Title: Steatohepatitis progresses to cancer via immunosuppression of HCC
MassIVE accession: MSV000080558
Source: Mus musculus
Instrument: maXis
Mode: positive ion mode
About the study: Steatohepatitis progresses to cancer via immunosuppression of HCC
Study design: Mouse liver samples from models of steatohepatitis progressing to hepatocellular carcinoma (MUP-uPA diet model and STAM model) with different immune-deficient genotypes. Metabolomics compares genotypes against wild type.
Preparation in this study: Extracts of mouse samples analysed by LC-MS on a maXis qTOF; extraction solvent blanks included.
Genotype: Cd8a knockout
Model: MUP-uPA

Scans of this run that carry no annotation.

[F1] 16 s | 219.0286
104.114 | 5
126.060 | 6
134.020 | 3
149.994 | 13
150.109 | 3
150.149 | 3
177.056 | 4
219.030 | 100

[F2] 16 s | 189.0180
100.073 | 3
103.999 | 2
122.872 | 2
122.927 | 39
123.106 | 6
125.041 | 2
129.099 | 3
142.027 | 5
148.035 | 2
171.151 | 2
172.069 | 2
180.041 | 3
189.017 | 100

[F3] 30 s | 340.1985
86.096 | 42
105.069 | 6
128.068 | 5
132.069 | 5
132.103 | 100
133.107 | 9
134.044 | 8
134.108 | 6
143.005 | 5
156.069 | 5
159.026 | 19
193.137 | 6
203.125 | 6
204.985 | 5
211.017 | 8
269.049 | 6
276.947 | 6
312.187 | 8
317.014 | 5
320.148 | 5
321.044 | 6
338.176 | 5

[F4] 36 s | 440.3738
86.095 | 12
132.103 | 100
133.105 | 7
231.087 | 11

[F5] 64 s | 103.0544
102.050 | 18
103.054 | 100

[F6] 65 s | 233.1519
86.095 | 30
125.110 | 9
132.105 | 18
136.954 | 8
140.054 | 6
140.071 | 6
142.085 | 7
169.001 | 10
175.034 | 6
181.004 | 5
187.149 | 20
192.987 | 10
201.116 | 7
209.958 | 11
211.928 | 9
214.020 | 7
214.160 | 12
215.140 | 11
229.989 | 4
230.931 | 11
233.148 | 100

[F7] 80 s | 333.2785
84.063 | 7
95.084 | 11
120.087 | 13
129.073 | 8
148.077 | 9
166.085 | 9
199.143 | 29
201.127 | 8
217.084 | 14
218.123 | 7
228.050 | 8
243.131 | 7
275.057 | 8
287.234 | 9
293.163 | 8
300.841 | 8
306.091 | 11
313.277 | 10
317.177 | 10
331.219 | 15
331.263 | 72
333.276 | 100

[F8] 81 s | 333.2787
137.091 | 9
149.022 | 10
167.092 | 12
185.133 | 18
189.086 | 8
199.145 | 14
201.126 | 17
202.078 | 13
215.147 | 18
220.081 | 9
253.086 | 8
256.092 | 9
264.180 | 9
266.166 | 9
272.109 | 13
287.242 | 14
288.121 | 14
294.963 | 10
313.252 | 9
314.315 | 17
331.263 | 100
333.275 | 78

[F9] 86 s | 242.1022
127.023 | 8
127.049 | 33
130.090 | 9
139.030 | 13
152.060 | 9
155.974 | 20
159.003 | 8
164.110 | 9
172.095 | 9
172.794 | 10
173.985 | 11
175.118 | 10
177.010 | 17
181.098 | 8
197.106 | 11
197.132 | 20
201.982 | 8
203.022 | 10
203.055 | 13
211.017 | 10
220.144 | 11
242.101 | 100

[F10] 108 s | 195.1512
84.017 | 6
94.029 | 4
103.053 | 5
112.032 | 5
112.958 | 5
119.115 | 6
120.081 | 15
124.110 | 4
125.073 | 12
130.083 | 5
131.950 | 4
135.027 | 4
142.051 | 5
142.083 | 5
150.059 | 6
173.988 | 7
176.024 | 6
189.047 | 5
190.989 | 5
191.135 | 5
192.998 | 6
195.150 | 100

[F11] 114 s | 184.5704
79.057 | 8
87.026 | 44
99.047 | 8
106.065 | 27
110.071 | 8
114.039 | 39
115.021 | 13
118.050 | 9
130.064 | 12
132.082 | 13
136.059 | 17
137.064 | 11
145.024 | 8
153.051 | 16
154.056 | 16
159.065 | 26
160.043 | 100
160.132 | 8
162.039 | 10
165.139 | 9
175.088 | 29
176.060 | 24

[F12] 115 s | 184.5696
82.069 | 9
87.028 | 29
99.047 | 13
106.062 | 11
114.038 | 13
118.065 | 10
119.050 | 17
120.079 | 9
130.069 | 24
132.083 | 29
147.041 | 13
147.088 | 10
147.113 | 11
153.052 | 42
160.044 | 100
161.073 | 10
164.117 | 14
165.143 | 11
166.053 | 11
171.095 | 10
175.089 | 45
176.057 | 15

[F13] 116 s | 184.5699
87.099 | 15
110.070 | 38
115.023 | 32
116.073 | 15
127.966 | 17
128.061 | 18
132.084 | 36
136.059 | 42
147.090 | 15
152.099 | 18
153.055 | 28
158.024 | 17
158.071 | 17
158.096 | 16
159.060 | 65
160.043 | 100
161.815 | 15
164.072 | 20
166.056 | 18
167.074 | 20
175.089 | 58
176.059 | 22

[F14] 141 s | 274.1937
86.099 | 8
130.088 | 9
131.120 | 6
133.107 | 7
140.037 | 6
144.106 | 7
149.109 | 39
150.113 | 16
151.118 | 7
153.097 | 9
159.094 | 6
181.021 | 6
181.089 | 7
187.079 | 8
207.107 | 8
227.149 | 6
228.050 | 7
255.127 | 8
259.083 | 7
259.109 | 20
264.144 | 6
274.193 | 100

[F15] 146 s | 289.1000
86.099 | 5
102.093 | 3
120.053 | 4
135.124 | 3
143.095 | 3
146.031 | 2
163.162 | 3
171.069 | 3
185.137 | 3
205.132 | 3
216.087 | 4
224.165 | 3
227.134 | 3
242.087 | 3
242.176 | 5
244.100 | 3
246.139 | 3
253.065 | 2
259.097 | 3
272.097 | 7
287.163 | 4
289.101 | 100

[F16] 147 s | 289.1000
102.058 | 3
115.039 | 5
120.080 | 3
132.100 | 5
136.077 | 4
143.097 | 7
158.070 | 6
170.162 | 4
193.140 | 3
198.118 | 4
202.147 | 4
227.145 | 7
228.137 | 6
235.078 | 3
242.145 | 4
244.052 | 4
271.090 | 6
272.097 | 6
279.133 | 3
287.132 | 3
287.162 | 4
289.099 | 100

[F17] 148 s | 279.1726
86.097 | 22
103.075 | 10
107.049 | 16
120.082 | 100
121.083 | 31
122.066 | 10
136.081 | 10
137.136 | 9
144.982 | 9
157.078 | 13
170.062 | 15
173.097 | 11
191.109 | 9
201.066 | 9
209.124 | 11
221.129 | 9
226.159 | 25
232.096 | 24
233.100 | 11
262.820 | 10
273.826 | 9
276.102 | 9

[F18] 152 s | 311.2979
97.101 | 33
105.069 | 21
107.086 | 17
111.078 | 19
120.079 | 16
137.136 | 22
139.051 | 16
153.130 | 39
169.083 | 25
177.165 | 22
181.161 | 17
233.127 | 19
236.135 | 17
245.230 | 21
247.241 | 54
265.254 | 48
272.090 | 21
291.080 | 29
295.180 | 24
309.126 | 41
309.188 | 19
311.298 | 100

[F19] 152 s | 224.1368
110.058 | 8
120.082 | 6
125.083 | 39
126.090 | 10
130.983 | 5
147.092 | 5
148.096 | 6
162.117 | 5
166.050 | 4
184.114 | 8
185.116 | 8
192.127 | 5
193.125 | 26
195.095 | 4
199.125 | 5
201.134 | 16
204.093 | 6
204.120 | 4
213.127 | 7
217.093 | 4
221.131 | 9
224.136 | 100

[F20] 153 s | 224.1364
84.081 | 2
85.029 | 3
108.080 | 1
110.062 | 4
124.079 | 5
125.086 | 25
126.088 | 2
130.089 | 3
158.064 | 1
166.090 | 2
168.105 | 2
173.111 | 2
180.102 | 1
183.050 | 1
193.121 | 20
195.116 | 3
201.134 | 9
204.096 | 2
205.096 | 2
206.118 | 2
221.136 | 3
224.137 | 100

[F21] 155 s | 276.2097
112.028 | 4
120.080 | 8
128.047 | 4
136.101 | 4
143.096 | 6
150.116 | 5
151.125 | 20
152.128 | 5
171.130 | 7
183.091 | 5
185.100 | 4
203.153 | 4
225.101 | 5
231.188 | 4
232.089 | 7
239.119 | 4
257.142 | 7
259.147 | 5
260.143 | 4
261.128 | 4
274.203 | 5
276.208 | 100

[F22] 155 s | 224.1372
82.064 | 2
124.078 | 2
125.083 | 19
126.092 | 5
127.116 | 2
139.090 | 3
162.111 | 4
176.066 | 2
177.115 | 2
184.118 | 2
193.121 | 20
194.106 | 2
196.127 | 2
199.081 | 2
201.135 | 9
204.096 | 5
204.150 | 2
205.095 | 2
213.131 | 3
215.133 | 2
216.118 | 2
224.137 | 100

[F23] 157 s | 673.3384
143.103 | 18
189.087 | 27
190.097 | 23
215.143 | 34
217.080 | 73
259.099 | 21
291.143 | 19
346.129 | 100
347.131 | 16
350.112 | 18
420.203 | 21
420.971 | 16
427.243 | 19
436.151 | 22
459.211 | 31
485.127 | 18
558.244 | 30
558.282 | 90
559.283 | 50
565.539 | 16
670.346 | 20
673.345 | 71

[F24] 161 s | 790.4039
156.064 | 8
171.117 | 7
183.118 | 7
195.080 | 9
212.096 | 7
213.128 | 11
215.138 | 7
218.102 | 7
231.138 | 100
232.142 | 20
273.155 | 10
275.129 | 7
284.162 | 11
299.124 | 15
317.130 | 11
385.205 | 7
415.259 | 8
463.243 | 7
580.310 | 8
717.408 | 9
788.365 | 8
790.404 | 29

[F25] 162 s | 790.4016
136.078 | 15
156.069 | 12
181.070 | 15
197.135 | 14
213.127 | 19
229.156 | 14
230.127 | 10
231.137 | 100
232.143 | 12
255.138 | 12
256.137 | 12
268.138 | 11
299.127 | 46
310.212 | 11
317.144 | 22
500.347 | 11
527.244 | 19
560.143 | 11
655.351 | 10
677.769 | 11
787.348 | 17
790.395 | 39

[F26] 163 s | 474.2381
84.081 | 13
86.097 | 22
104.053 | 9
120.080 | 12
123.123 | 10
130.064 | 13
184.099 | 11
200.136 | 15
203.058 | 22
215.095 | 10
215.146 | 13
216.127 | 29
236.090 | 11
260.160 | 9
316.176 | 9
331.116 | 10
361.164 | 11
390.741 | 10
471.205 | 17
472.220 | 24
472.295 | 16
474.237 | 100

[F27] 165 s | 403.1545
116.077 | 13
126.092 | 9
127.096 | 8
130.071 | 10
136.077 | 10
159.096 | 15
181.100 | 20
182.092 | 15
196.099 | 100
197.108 | 10
238.042 | 15
256.050 | 19
286.149 | 9
319.166 | 9
321.186 | 28
324.194 | 10
363.125 | 10
379.117 | 9
381.136 | 15
401.174 | 11
401.205 | 12
401.244 | 12

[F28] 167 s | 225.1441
83.086 | 7
108.076 | 8
120.082 | 6
124.076 | 7
125.086 | 8
126.092 | 56
139.094 | 11
160.118 | 6
163.128 | 5
170.054 | 5
177.103 | 5
182.988 | 5
184.115 | 4
190.058 | 4
192.034 | 7
194.054 | 6
194.128 | 26
201.134 | 8
202.145 | 16
205.109 | 5
213.122 | 5
225.144 | 100

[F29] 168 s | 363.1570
120.080 | 40
130.050 | 11
136.079 | 15
152.072 | 81
162.057 | 15
166.087 | 39
194.083 | 100
199.148 | 18
213.101 | 11
238.134 | 28
243.120 | 11
247.147 | 15
256.048 | 16
303.179 | 14
311.201 | 18
327.204 | 11
329.214 | 19
347.224 | 18
361.144 | 28
361.168 | 23
361.201 | 11
363.159 | 77

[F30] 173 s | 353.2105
126.093 | 30
136.080 | 18
160.044 | 83
161.045 | 61
162.042 | 42
164.071 | 44
185.105 | 17
210.114 | 100
211.119 | 35
211.143 | 23
239.137 | 18
269.191 | 61
297.189 | 19
315.199 | 36
317.157 | 21
319.139 | 24
333.210 | 42
334.207 | 28
335.161 | 22
351.163 | 20
351.220 | 39
353.207 | 70

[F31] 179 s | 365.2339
84.081 | 49
86.098 | 80
104.055 | 44
129.097 | 43
151.090 | 48
168.104 | 74
175.120 | 50
179.088 | 42
182.076 | 49
201.127 | 74
207.121 | 42
239.143 | 53
239.180 | 42
301.161 | 41
311.202 | 51
317.180 | 45
329.215 | 89
345.169 | 41
345.207 | 100
346.198 | 41
347.225 | 69
363.223 | 91

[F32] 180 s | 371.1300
148.078 | 28
149.085 | 6
166.088 | 100
228.034 | 7
273.164 | 7
291.172 | 53
292.173 | 6
369.205 | 6

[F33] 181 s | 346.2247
85.026 | 14
126.092 | 8
139.116 | 14
145.105 | 16
147.117 | 8
159.120 | 18
160.043 | 18
169.103 | 10
173.137 | 11
175.154 | 7
185.135 | 10
241.144 | 18
242.212 | 20
253.197 | 17
254.205 | 18
271.211 | 19
320.221 | 9
329.152 | 8
329.215 | 19
330.220 | 14
344.219 | 13
346.226 | 100

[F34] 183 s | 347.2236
109.102 | 11
131.089 | 10
145.103 | 24
157.103 | 13
159.118 | 13
160.045 | 18
171.121 | 14
180.105 | 12
235.137 | 11
239.196 | 11
242.215 | 10
253.197 | 23
254.202 | 15
271.207 | 50
287.152 | 12
311.200 | 12
329.174 | 11
329.214 | 45
330.216 | 17
331.193 | 17
345.279 | 19
347.224 | 100

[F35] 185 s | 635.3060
120.082 | 6
138.094 | 5
152.071 | 5
164.073 | 13
182.084 | 11
187.148 | 7
257.165 | 5
291.168 | 9
301.160 | 7
307.167 | 5
308.171 | 7
309.181 | 9
319.168 | 9
321.132 | 5
327.137 | 12
329.106 | 4
329.149 | 100
330.153 | 18
331.161 | 13
332.163 | 7
633.229 | 4
635.303 | 8

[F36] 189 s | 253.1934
107.048 | 3
112.088 | 2
123.121 | 2
133.108 | 2
139.125 | 11
140.116 | 3
150.060 | 2
163.038 | 2
174.138 | 2
191.156 | 2
192.024 | 2
198.069 | 3
200.108 | 2
201.147 | 3
215.053 | 2
235.132 | 2
239.172 | 2
244.146 | 2
249.120 | 2
249.725 | 2
251.161 | 3
253.195 | 100

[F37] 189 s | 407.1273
146.059 | 11
150.101 | 5
159.099 | 5
180.103 | 4
202.086 | 51
203.092 | 5
263.141 | 4
287.204 | 4
303.168 | 8
325.156 | 100
326.160 | 17
327.163 | 7
363.150 | 4
369.205 | 5
369.243 | 7
387.256 | 6
405.224 | 13
405.266 | 7

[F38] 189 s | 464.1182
162.092 | 5
218.054 | 13
236.062 | 33
253.204 | 7
254.072 | 38
272.080 | 6
285.188 | 6
288.131 | 6
341.120 | 25
359.130 | 57
377.142 | 100
378.143 | 14
411.288 | 9
423.086 | 6
441.053 | 6
441.103 | 100
442.104 | 15
447.315 | 10
449.322 | 21
461.194 | 10
462.182 | 9
462.289 | 6

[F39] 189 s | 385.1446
124.076 | 7
180.104 | 63
181.107 | 5
303.173 | 100
304.176 | 13

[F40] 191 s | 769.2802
124.076 | 6
180.103 | 59
181.108 | 10
303.172 | 100
304.175 | 15
325.154 | 5
385.148 | 15
386.142 | 4
605.333 | 6
687.310 | 5

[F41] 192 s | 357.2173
86.098 | 34
123.118 | 100
126.095 | 22
143.093 | 49
145.051 | 15
149.074 | 16
159.065 | 21
159.120 | 14
180.101 | 14
199.186 | 12
202.105 | 31
214.060 | 15
216.125 | 83
227.177 | 52
250.156 | 72
295.148 | 15
324.209 | 11
355.127 | 12
355.195 | 14
355.215 | 14
355.253 | 11
357.215 | 95

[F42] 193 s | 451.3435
127.113 | 4
134.098 | 5
145.104 | 4
147.116 | 4
161.135 | 6
180.102 | 6
183.117 | 5
251.180 | 6
253.197 | 5
269.193 | 6
271.208 | 4
287.202 | 10
303.173 | 8
305.212 | 6
317.247 | 4
415.331 | 7
431.309 | 5
433.334 | 100
434.338 | 24
435.343 | 6
449.330 | 24

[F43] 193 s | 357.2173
95.084 | 13
123.117 | 40
133.085 | 12
143.095 | 51
144.101 | 12
145.054 | 15
148.096 | 14
159.068 | 28
182.056 | 23
184.133 | 13
202.111 | 37
215.139 | 15
216.124 | 55
227.178 | 28
239.103 | 13
250.075 | 18
250.155 | 94
263.168 | 13
355.123 | 33
355.171 | 14
355.213 | 29
357.220 | 100

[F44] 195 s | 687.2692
180.104 | 19
181.107 | 6
299.140 | 7
301.125 | 13
301.157 | 12
303.137 | 12
303.171 | 22
309.176 | 10
331.166 | 18
343.168 | 100
344.171 | 27
345.171 | 6
380.196 | 7
465.225 | 8
466.234 | 34
467.239 | 14
563.289 | 14
589.306 | 10
653.278 | 6
685.242 | 9
685.378 | 6
687.268 | 88

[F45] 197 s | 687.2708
180.104 | 37
269.129 | 7
287.142 | 8
291.178 | 22
301.121 | 15
303.139 | 20
303.174 | 22
305.193 | 15
306.190 | 7
309.191 | 12
331.163 | 17
341.122 | 9
343.170 | 96
344.172 | 27
345.176 | 9
466.234 | 22
467.250 | 8
563.280 | 13
589.303 | 9
684.284 | 9
685.304 | 8
687.267 | 100

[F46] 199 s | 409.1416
84.080 | 6
137.078 | 5
139.050 | 13
148.075 | 29
202.087 | 62
203.090 | 5
205.104 | 4
211.112 | 5
245.139 | 5
266.140 | 5
320.215 | 5
325.152 | 16
325.873 | 5
327.170 | 100
328.172 | 17
339.215 | 11
383.664 | 5
388.875 | 5
391.254 | 7
406.236 | 9
407.201 | 12
407.240 | 9

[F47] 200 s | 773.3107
180.105 | 100
181.107 | 8
236.067 | 4
303.167 | 7
304.182 | 5
305.187 | 31
306.189 | 7
327.170 | 8
387.167 | 8
609.363 | 11
610.373 | 5
691.341 | 8

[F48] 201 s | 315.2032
83.087 | 18
121.067 | 11
124.076 | 14
126.094 | 100
149.138 | 11
168.141 | 39
177.095 | 19
186.147 | 14
194.120 | 24
196.137 | 16
209.119 | 13
237.133 | 18
237.162 | 86
250.147 | 23
253.201 | 17
255.171 | 68
256.179 | 22
268.180 | 12
282.147 | 12
296.153 | 36
299.205 | 27
315.202 | 28

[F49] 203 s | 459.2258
124.076 | 10
139.052 | 4
157.061 | 12
180.104 | 100
181.107 | 11
244.101 | 7
290.103 | 9
303.172 | 78
304.177 | 17
334.142 | 18
457.227 | 6
459.228 | 22

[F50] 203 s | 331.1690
84.084 | 34
116.068 | 31
124.120 | 33
131.087 | 39
142.080 | 30
161.098 | 27
173.134 | 36
185.127 | 28
190.133 | 28
202.107 | 25
207.115 | 27
215.096 | 36
220.128 | 28
234.131 | 25
244.145 | 58
251.182 | 39
261.838 | 35
265.155 | 25
286.159 | 29
297.219 | 31
304.174 | 100
305.168 | 34

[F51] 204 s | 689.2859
180.104 | 12
255.110 | 3
299.149 | 3
303.142 | 3
303.172 | 5
304.138 | 3
305.191 | 5
325.155 | 3
343.168 | 38
344.176 | 46
345.178 | 16
385.160 | 3
468.235 | 5
469.261 | 8
470.265 | 4
564.195 | 8
565.302 | 11
590.308 | 3
591.319 | 8
592.314 | 3
687.271 | 11
689.286 | 100

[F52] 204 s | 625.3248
166.090 | 4
180.106 | 13
285.161 | 6
297.154 | 4
301.153 | 5
303.139 | 4
305.186 | 12
306.195 | 4
331.159 | 4
343.168 | 38
344.173 | 24
345.171 | 4
398.173 | 6
428.222 | 5
500.239 | 13
501.247 | 17
502.251 | 7
622.025 | 11
622.318 | 5
623.269 | 6
623.302 | 9
625.322 | 100

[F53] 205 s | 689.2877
180.104 | 18
252.104 | 6
285.165 | 10
297.124 | 11
298.128 | 7
303.168 | 8
305.190 | 17
343.166 | 76
344.174 | 87
345.177 | 12
464.218 | 26
465.236 | 8
469.231 | 12
469.259 | 8
470.264 | 7
565.298 | 7
566.303 | 9
589.302 | 14
590.301 | 13
591.320 | 14
687.274 | 25
689.286 | 100

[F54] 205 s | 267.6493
76.037 | 15
85.027 | 20
86.100 | 17
101.047 | 15
105.078 | 21
116.014 | 22
131.008 | 15
144.013 | 18
153.144 | 18
162.026 | 90
162.115 | 33
163.113 | 22
183.114 | 31
189.112 | 18
190.084 | 22
199.084 | 17
205.088 | 47
207.183 | 18
216.137 | 100
223.100 | 24
246.141 | 21
248.113 | 17

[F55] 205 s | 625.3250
164.070 | 5
166.089 | 5
180.103 | 12
225.141 | 5
247.152 | 6
302.097 | 5
303.131 | 6
305.187 | 18
343.165 | 56
344.175 | 28
345.181 | 18
468.254 | 9
500.236 | 13
501.245 | 27
502.252 | 13
565.971 | 5
622.032 | 6
622.249 | 5
622.296 | 9
622.383 | 5
623.306 | 14
625.325 | 100

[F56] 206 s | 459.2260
124.076 | 5
138.092 | 4
157.063 | 12
180.105 | 100
181.107 | 10
244.099 | 10
246.111 | 5
290.106 | 13
303.173 | 96
304.175 | 13
334.140 | 6
457.230 | 4
457.268 | 5
459.225 | 19

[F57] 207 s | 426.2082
180.104 | 100
181.108 | 8
300.136 | 5
301.119 | 5
305.188 | 42
306.190 | 5
353.249 | 9
371.261 | 13
389.267 | 8
424.186 | 6
426.210 | 4

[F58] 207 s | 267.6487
76.039 | 72
86.988 | 40
95.088 | 25
116.017 | 33
145.049 | 28
162.025 | 99
162.117 | 54
163.118 | 34
172.084 | 28
192.112 | 30
199.177 | 28
205.092 | 64
207.102 | 26
211.026 | 26
211.111 | 26
216.136 | 100
239.142 | 27
244.140 | 28
246.133 | 53
250.154 | 35
256.127 | 30
266.109 | 36

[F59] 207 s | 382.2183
126.057 | 6
126.093 | 18
131.089 | 5
138.095 | 7
145.103 | 6
177.111 | 7
180.104 | 100
181.106 | 17
189.106 | 6
209.132 | 8
261.136 | 15
269.191 | 7
283.202 | 6
305.190 | 55
306.190 | 7
345.212 | 7
347.228 | 5
358.181 | 6
360.134 | 5
363.227 | 6
364.120 | 6
380.226 | 11

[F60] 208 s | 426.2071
126.093 | 7
164.072 | 4
180.104 | 100
181.109 | 5
300.135 | 10
301.126 | 6
305.187 | 40
306.193 | 4
353.251 | 7
371.260 | 11
389.269 | 13
424.272 | 5
426.206 | 6

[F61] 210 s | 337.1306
81.070 | 15
106.066 | 15
114.039 | 13
116.073 | 19
126.093 | 32
159.117 | 14
160.044 | 100
165.092 | 24
166.085 | 14
187.147 | 15
232.112 | 13
253.198 | 16
254.099 | 20
255.141 | 19
281.197 | 22
299.199 | 62
317.217 | 66
319.141 | 13
324.143 | 30
333.091 | 19
335.155 | 20
335.234 | 27

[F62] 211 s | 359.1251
87.025 | 10
106.066 | 14
114.037 | 8
115.022 | 12
160.044 | 100
173.071 | 9
174.060 | 12
175.091 | 10
191.086 | 8
194.099 | 7
201.071 | 7
221.095 | 6
289.110 | 8
297.101 | 9
317.136 | 7
324.141 | 10
333.090 | 24
337.128 | 8
340.181 | 11
341.160 | 7
357.220 | 8
357.251 | 8

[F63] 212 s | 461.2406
139.052 | 6
157.062 | 12
180.104 | 100
181.106 | 10
303.167 | 4
305.186 | 29
461.242 | 15
